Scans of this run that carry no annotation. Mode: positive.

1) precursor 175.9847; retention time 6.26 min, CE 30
[161.969,74]
[161.008,39]
[143.959,57]
[133.974,30]
[132.967,126]
[131.036,51]
[130.033,868]
[117.980,231]
[116.972,117]
[115.964,184]
[114.957,297]
[113.964,31]
[98.960,24]
[89.026,29]
[88.022,999]
[84.960,51]
[74.938,30]
[72.938,24]

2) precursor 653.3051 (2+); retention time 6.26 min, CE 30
[1043.521,133]
[1016.522,177]
[1015.544,381]
[945.446,384]
[944.457,999]
[917.472,112]
[916.465,335]
[815.414,333]
[687.382,104]
[686.370,339]
[571.346,115]
[263.089,576]
[245.077,303]
[217.082,158]
[215.102,155]
[185.056,143]
[148.060,388]
[102.055,319]

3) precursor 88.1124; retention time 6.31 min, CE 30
[72.999,83]
[72.045,37]
[70.066,999]
[69.071,28]
[68.050,35]
[56.050,38]

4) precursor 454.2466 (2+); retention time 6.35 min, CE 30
[794.412,57]
[631.337,62]
[478.198,59]
[461.173,41]
[428.212,40]
[407.153,50]
[317.218,54]
[315.127,247]
[278.113,66]
[249.159,229]
[244.094,182]
[242.188,55]
[204.135,167]
[136.076,494]
[129.102,293]
[86.097,999]
[84.081,63]
[69.071,56]

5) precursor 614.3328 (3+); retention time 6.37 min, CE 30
[783.452,132]
[733.425,86]
[685.907,190]
[685.409,666]
[684.901,999]
[676.397,103]
[628.871,128]
[628.363,195]
[572.327,134]
[571.821,145]
[570.850,76]
[439.147,83]
[248.088,96]
[231.061,92]
[214.035,105]
[213.053,74]
[199.181,107]
[169.945,78]

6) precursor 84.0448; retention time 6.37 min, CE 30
[84.045,999]
[71.952,17]
[71.047,23]
[56.050,221]
[55.055,53]

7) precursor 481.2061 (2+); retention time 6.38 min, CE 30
[773.278,61]
[576.177,48]
[553.211,79]
[478.176,69]
[445.116,109]
[418.129,45]
[417.118,57]
[367.142,57]
[314.116,45]
[249.159,183]
[204.134,126]
[156.065,55]
[136.076,280]
[129.102,319]
[87.101,59]
[86.097,999]
[84.081,157]
[70.387,106]

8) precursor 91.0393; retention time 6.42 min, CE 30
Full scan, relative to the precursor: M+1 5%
[73.046,80]
[72.082,999]
[62.034,84]
[59.031,328]

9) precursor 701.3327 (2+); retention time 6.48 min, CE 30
[1171.549,518]
[1170.517,831]
[1143.520,223]
[1142.552,428]
[1042.470,388]
[986.458,303]
[985.466,622]
[870.428,362]
[814.412,311]
[813.405,740]
[698.378,420]
[586.304,264]
[585.298,996]
[232.131,508]
[186.087,318]
[173.055,239]
[133.060,999]
[101.072,190]

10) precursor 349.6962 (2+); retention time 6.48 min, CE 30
[625.489,45]
[399.447,39]
[390.221,92]
[389.216,328]
[361.230,60]
[358.858,39]
[343.224,39]
[311.200,40]
[292.163,150]
[213.124,115]
[195.114,124]
[181.617,60]
[181.114,223]
[152.013,48]
[137.064,55]
[132.589,42]
[119.161,41]
[70.066,999]

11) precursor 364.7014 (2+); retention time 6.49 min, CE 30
[631.348,151]
[614.335,126]
[613.341,490]
[541.350,289]
[498.307,89]
[470.311,117]
[351.238,67]
[316.173,157]
[307.168,118]
[293.175,76]
[284.671,66]
[284.170,170]
[271.180,74]
[240.651,131]
[235.659,107]
[120.081,163]
[116.071,999]
[70.066,559]

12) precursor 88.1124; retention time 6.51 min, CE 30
[72.999,84]
[72.045,45]
[71.069,31]
[70.066,999]
[69.071,26]
[56.050,46]

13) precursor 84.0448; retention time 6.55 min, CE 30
[84.045,999]
[71.952,19]
[56.966,11]
[56.050,215]
[55.055,45]

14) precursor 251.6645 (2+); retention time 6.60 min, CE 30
[390.243,66]
[389.236,242]
[261.146,55]
[242.188,116]
[217.106,46]
[206.118,72]
[197.165,49]
[191.179,38]
[148.060,66]
[130.106,53]
[129.102,678]
[102.055,60]
[101.108,58]
[98.984,200]
[87.101,57]
[86.097,999]
[84.081,232]
[71.243,53]

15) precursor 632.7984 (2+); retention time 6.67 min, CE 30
[985.460,410]
[957.474,481]
[887.380,289]
[886.414,999]
[858.400,343]
[630.309,274]
[629.308,747]
[550.751,302]
[493.240,448]
[479.241,959]
[470.727,320]
[443.703,411]
[280.130,589]
[263.101,650]
[246.077,381]
[166.087,393]
[120.081,707]
[88.040,270]

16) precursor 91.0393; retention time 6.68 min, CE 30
[77.042,123]
[73.046,122]
[72.082,999]
[59.030,244]

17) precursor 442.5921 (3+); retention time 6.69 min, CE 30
[599.335,89]
[598.837,290]
[598.337,437]
[587.318,77]
[585.833,101]
[585.336,117]
[577.329,75]
[576.834,112]
[576.336,173]
[563.319,83]
[562.812,204]
[540.335,62]
[474.234,75]
[442.597,999]
[370.231,65]
[338.208,108]
[175.118,355]
[157.133,78]

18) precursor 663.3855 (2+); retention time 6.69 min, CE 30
[1151.641,144]
[1134.641,142]
[663.378,139]
[655.871,84]
[655.380,363]
[654.872,831]
[654.380,999]
[646.370,206]
[645.873,308]
[645.373,91]
[642.875,119]
[642.371,149]
[633.866,122]
[633.371,214]
[624.867,90]
[576.833,123]
[576.337,179]
[175.118,651]

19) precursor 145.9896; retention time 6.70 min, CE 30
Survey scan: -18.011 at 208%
[102.081,999]
[99.932,641]
[99.020,801]
[57.897,714]

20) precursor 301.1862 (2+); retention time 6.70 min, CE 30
[489.286,105]
[488.282,455]
[417.247,119]
[375.198,231]
[304.163,64]
[288.202,50]
[272.857,75]
[271.176,61]
[254.846,61]
[157.133,100]
[133.087,51]
[117.074,60]
[89.061,84]
[86.097,999]
[85.102,115]
[75.026,47]
[71.086,107]
[57.071,138]

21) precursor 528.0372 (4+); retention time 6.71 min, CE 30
[1479.400,406]
[792.451,600]
[759.415,783]
[731.413,682]
[691.409,850]
[592.329,999]
[491.282,441]
[479.259,521]
[470.253,973]
[428.731,475]
[418.413,315]
[373.153,314]
[230.151,758]
[198.034,334]
[175.484,315]
[171.113,378]
[148.497,305]
[147.113,453]

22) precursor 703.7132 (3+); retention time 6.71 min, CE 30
[1152.633,226]
[1005.567,270]
[891.505,272]
[793.447,254]
[792.452,759]
[760.408,258]
[759.408,999]
[731.408,886]
[688.367,222]
[609.825,220]
[592.329,503]
[470.253,241]
[414.736,223]
[363.185,275]
[262.121,225]
[230.151,254]
[199.109,230]
[171.113,216]

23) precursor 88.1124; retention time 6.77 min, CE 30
[72.999,76]
[72.045,36]
[71.069,21]
[70.066,999]
[56.050,38]

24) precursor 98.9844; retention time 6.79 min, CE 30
[98.985,999]
[83.086,13]
[81.071,13]
[71.050,22]
[70.066,7]
[55.055,10]

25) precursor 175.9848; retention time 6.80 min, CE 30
[161.969,74]
[161.009,36]
[143.959,55]
[134.097,33]
[133.975,40]
[132.967,120]
[131.036,54]
[130.033,876]
[117.980,251]
[116.972,127]
[115.964,178]
[114.957,296]
[98.960,36]
[89.026,41]
[88.022,999]
[84.961,53]
[74.939,46]
[72.938,30]

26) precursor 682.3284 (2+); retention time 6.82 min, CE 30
[1123.530,102]
[1122.521,229]
[1011.430,74]
[1010.432,242]
[1009.431,580]
[923.389,63]
[922.388,157]
[836.364,75]
[835.363,267]
[355.237,91]
[337.224,138]
[327.238,47]
[311.174,37]
[242.148,82]
[197.165,56]
[171.113,39]
[130.106,51]
[129.102,999]

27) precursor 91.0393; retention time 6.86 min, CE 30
[83.922,80]
[77.042,237]
[73.046,147]
[72.082,999]
[61.932,74]
[59.031,302]

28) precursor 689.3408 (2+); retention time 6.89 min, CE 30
[1000.476,353]
[999.486,621]
[870.427,358]
[742.379,748]
[606.794,468]
[535.777,999]
[527.269,325]
[500.754,350]
[500.244,842]
[380.205,447]
[280.129,446]
[263.102,389]
[246.077,733]
[218.898,277]
[214.118,335]
[213.783,281]
[120.081,623]
[97.728,620]

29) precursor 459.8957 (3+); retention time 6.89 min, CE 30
[937.140,62]
[530.395,57]
[358.356,201]
[357.355,999]
[328.941,60]
[316.308,97]
[315.307,114]
[302.295,132]
[301.290,502]
[283.282,170]
[276.022,63]
[166.087,140]
[131.088,80]
[128.262,63]
[120.081,473]
[117.074,253]
[101.071,56]
[99.063,122]

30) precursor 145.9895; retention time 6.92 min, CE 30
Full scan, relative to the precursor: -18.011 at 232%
[118.967,999]
[100.113,629]
[71.780,793]

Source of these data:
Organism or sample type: Homo sapiens
MS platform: Agilent 6545 QTOF
Preparation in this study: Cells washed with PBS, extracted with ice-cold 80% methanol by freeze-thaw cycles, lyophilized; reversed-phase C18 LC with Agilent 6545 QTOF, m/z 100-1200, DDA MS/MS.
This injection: strain: MDA-MB-231; genotype: control (empty vector); material: breast cancer cells; extract: 80% methanol; chromatography: Reversed phase; Agilent InfityLab Poroshell 120 SB-C18 (100 x 2.1mm, 2.7um)
Project: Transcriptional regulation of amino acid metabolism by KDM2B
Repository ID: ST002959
